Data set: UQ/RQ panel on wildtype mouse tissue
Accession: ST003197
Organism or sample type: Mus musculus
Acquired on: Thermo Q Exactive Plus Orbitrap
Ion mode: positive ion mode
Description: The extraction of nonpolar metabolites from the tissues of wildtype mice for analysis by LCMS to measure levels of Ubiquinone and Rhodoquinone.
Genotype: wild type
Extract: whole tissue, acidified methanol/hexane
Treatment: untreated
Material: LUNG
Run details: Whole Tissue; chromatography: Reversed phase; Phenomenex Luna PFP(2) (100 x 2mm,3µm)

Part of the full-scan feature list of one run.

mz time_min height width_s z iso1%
866.796 5.56 1.9e5 9 - -
889.659 5.57 1.7e5 12 - -
888.736 5.57 1.5e5 6 - -
881.656 5.57 8.5e4 27 - -
887.714 5.58 2.4e5 10 - -
940.751 5.58 8.9e4 21 - -
775.447 5.58 8.5e4 6 - -
923.782 5.60 1.6e5 17 1 61
892.817 5.62 1.7e5 14 - -
913.726 5.63 2.8e5 20 1 51
939.744 5.63 1.4e5 21 - -
894.728 5.64 2.0e5 9 - -
867.680 5.64 1.2e5 3 - -
918.839 5.65 9.8e4 6 - -
916.800 5.65 9.1e4 6 - -
891.788 5.66 1.0e5 7 - -
890.801 5.68 2.0e5 9 - -
864.775 5.69 1.8e5 7 - -
869.723 5.70 3.7e5 12 1 59
968.703 5.70 7.9e4 3 - -
631.640 5.73 9.8e4 93 - -
775.447 5.73 8.9e4 8 - -
683.366 5.73 8.5e4 20 - -
919.707 5.74 1.0e5 5 - -
915.687 5.76 3.1e5 7 - -
967.714 5.76 2.6e5 6 1 66
916.677 5.76 1.8e5 5 - -
894.740 5.76 1.7e5 5 - -
946.792 5.76 1.1e5 7 - -
709.497 5.76 8.0e4 19 - -
941.702 5.77 4.8e5 6 1 65
612.610 5.77 4.3e5 308 - -
920.766 5.77 2.4e5 8 - -
899.717 5.77 1.4e5 6 - -
889.667 5.77 1.4e5 9 - -
951.740 5.77 1.3e5 2 1 59
757.457 5.77 1.1e5 92 - -
665.454 5.77 1.0e5 30 - -
615.623 5.77 9.5e4 167 - -
900.708 5.77 8.5e4 7 - -
928.718 5.77 7.6e4 20 - -
925.734 5.78 2.1e5 6 1 70
917.701 5.85 4.7e5 9 1 61
865.670 5.85 3.5e5 9 1 57
839.657 5.85 1.8e5 9 1 64
844.745 5.86 1.4e5 8 1 56
901.728 5.87 2.9e5 7 1 65
896.758 5.87 2.8e5 14 - -
899.779 5.87 1.7e5 7 1 56
849.702 5.87 1.7e5 7 1 60
823.687 5.87 9.5e4 6 1 66
818.716 5.87 7.2e4 4 - -
875.713 5.88 2.4e5 9 1 69
813.640 5.88 1.0e5 9 1 74
870.752 5.90 2.4e5 10 - -
891.685 5.94 4.3e5 11 1 63
758.224 5.94 3.9e5 7 1 74
621.434 5.94 1.0e5 30 - -
881.660 5.94 8.1e4 18 - -
868.707 5.94 7.9e4 20 - -
775.441 5.95 7.8e4 12 - -
918.689 5.99 1.3e5 5 - -
808.668 6.00 8.0e4 7 1 65
923.792 6.02 1.7e5 16 1 55
898.766 6.03 1.5e5 14 - -
640.589 6.13 1.5e5 30 1 49
943.717 6.19 3.9e5 7 1 61
927.740 6.19 2.2e5 8 1 67
969.734 6.19 1.5e5 8 1 68
953.756 6.19 8.7e4 8 1 66
610.590 6.20 1.5e5 87 - -
665.462 6.20 8.6e4 18 1 31
896.744 6.21 1.4e5 4 - -
863.622 6.25 8.2e4 157 - -
601.523 6.26 8.0e4 7 - -
919.717 6.27 7.4e5 9 1 61
903.747 6.27 3.6e5 7 1 64
898.790 6.27 3.0e5 7 1 58
621.423 6.28 8.1e4 12 - -
872.774 6.29 3.7e5 9 1 60
851.716 6.29 3.1e5 7 1 58
846.759 6.29 2.2e5 7 1 63
893.703 6.30 1.1e6 9 1 58
867.689 6.30 6.4e5 7 1 57
877.729 6.30 4.8e5 9 1 64
841.675 6.31 3.0e5 9 1 63
825.704 6.31 1.4e5 8 1 55
820.740 6.31 9.3e4 7 1 56
951.674 6.32 7.9e4 65 1 51
931.679 6.32 7.0e4 60 1 56
879.579 6.33 9.6e4 14 1 53
668.621 6.46 2.0e5 39 - -
882.660 6.46 7.2e4 17 - -
945.734 6.47 1.9e5 11 1 70
879.607 6.47 1.3e5 15 - -
929.762 6.47 9.1e4 8 1 59
903.760 6.47 8.0e4 10 - -
924.810 6.47 7.2e4 9 - -
621.437 6.48 8.6e4 9 - -
665.458 6.48 8.3e4 52 1 36
